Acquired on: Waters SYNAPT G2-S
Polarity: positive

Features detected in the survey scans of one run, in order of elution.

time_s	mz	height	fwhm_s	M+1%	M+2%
22	271.908	2.0e2	14	-	-
45	158.093	3.4e3	12	-	-
45	115.087	3.4e3	12	-	-
45	258.980	2.9e3	16	-	-
45	102.056	2.8e3	12	-	-
45	169.060	2.4e3	29	-	-
45	173.093	2.2e3	12	-	-
45	125.071	2.1e3	86	-	-
45	118.062	2.1e3	16	-	-
45	129.102	1.7e3	16	-	-
45	114.092	1.4e3	20	-	-
45	313.088	1.4e3	29	-	-
45	198.087	1.3e3	16	-	-
50	112.076	3.8e3	12	-	-
50	203.050	3.8e3	29	-	-
50	251.102	2.5e3	20	-	-
50	152.069	2.4e3	16	-	-
50	187.058	2.2e3	24	-	-
50	136.062	2.1e3	16	-	-
50	126.056	2.1e3	20	-	-
50	283.140	1.9e3	12	-	-
50	195.076	1.9e3	12	-	-
50	162.022	1.8e3	12	-	-
50	175.108	1.7e3	17	-	-
50	132.066	1.4e3	16	-	-
50	155.082	1.3e3	24	-	-
54	284.074	3.7e3	15	32	-
54	269.074	3.5e3	12	-	-
54	124.076	2.9e3	20	-	-
54	248.112	2.0e3	17	-	-
54	186.022	1.9e3	20	-	-
54	334.098	1.7e3	12	-	-
54	142.939	1.3e3	17	-	-
54	250.038	9.7e2	20	-	-
54	244.130	9.3e2	16	-	-
57	313.064	3.5e3	15	-	-
57	415.964	3.1e3	20	-	-
57	353.084	2.8e3	20	-	-
57	404.997	1.8e3	20	-	-
57	314.086	1.7e3	29	-	-
57	137.060	1.6e3	20	-	-
57	198.038	1.5e3	15	-	-
57	228.085	1.3e3	20	-	-
62	383.094	3.8e3	20	-	-
62	159.077	3.5e3	25	-	-
62	184.108	3.2e3	28	-	-
62	248.149	3.1e3	24	-	-
62	185.103	3.1e3	20	-	-
62	127.039	3.0e3	24	-	-
62	220.119	3.0e3	25	-	-
62	261.095	2.7e3	33	-	-
62	180.102	2.4e3	32	-	-
62	223.070	2.3e3	20	-	-
62	258.061	2.1e3	25	-	-
62	194.044	1.9e3	25	-	-
62	322.076	1.9e3	20	-	-
62	308.086	1.6e3	20	-	-
62	230.139	1.5e3	28	-	-
62	188.129	1.1e3	20	-	-
62	287.099	8.0e2	57	-	-
62	124.992	5.4e2	36	-	-
66	199.022	3.1e3	21	-	-
66	224.067	2.9e3	21	-	-
66	384.187	2.5e3	28	23	-
66	238.094	2.3e3	20	-	-
66	172.097	2.2e3	37	-	-
66	197.006	2.0e3	17	-	-
66	213.037	1.9e3	32	-	-
66	772.282	1.8e3	24	-	-
66	276.071	1.8e3	40	-	-
66	227.139	1.5e3	28	-	-
66	194.080	1.5e3	23	-	-
66	240.083	1.2e3	20	-	-
66	276.180	7.9e2	25	-	-
66	148.062	7.6e2	32	-	-
66	366.177	6.3e2	20	-	-
70	357.104	3.1e3	21	-	-
70	199.108	2.7e3	32	-	-
70	310.101	2.6e3	28	-	-
70	143.034	2.5e3	28	-	-
70	288.121	2.5e3	52	-	-
70	152.057	2.3e3	40	-	-
70	198.075	1.9e3	28	-	-
70	272.111	1.6e3	16	-	-
70	222.038	1.4e3	16	-	-
70	263.075	1.4e3	20	-	-
70	311.124	1.2e3	20	-	-
70	281.076	1.2e3	20	-	-
70	169.048	1.1e3	16	-	-
70	164.108	9.5e2	28	-	-
70	224.103	8.9e2	28	-	-
74	125.024	3.9e3	23	-	-
74	129.055	3.7e3	20	-	-
74	126.092	3.6e3	20	-	-
74	181.098	3.3e3	23	-	-
74	341.048	3.2e3	20	-	-
74	121.065	3.1e3	16	-	-
74	267.078	2.3e3	23	-	-
74	149.023	2.1e3	28	-	-
74	221.065	2.0e3	20	-	-
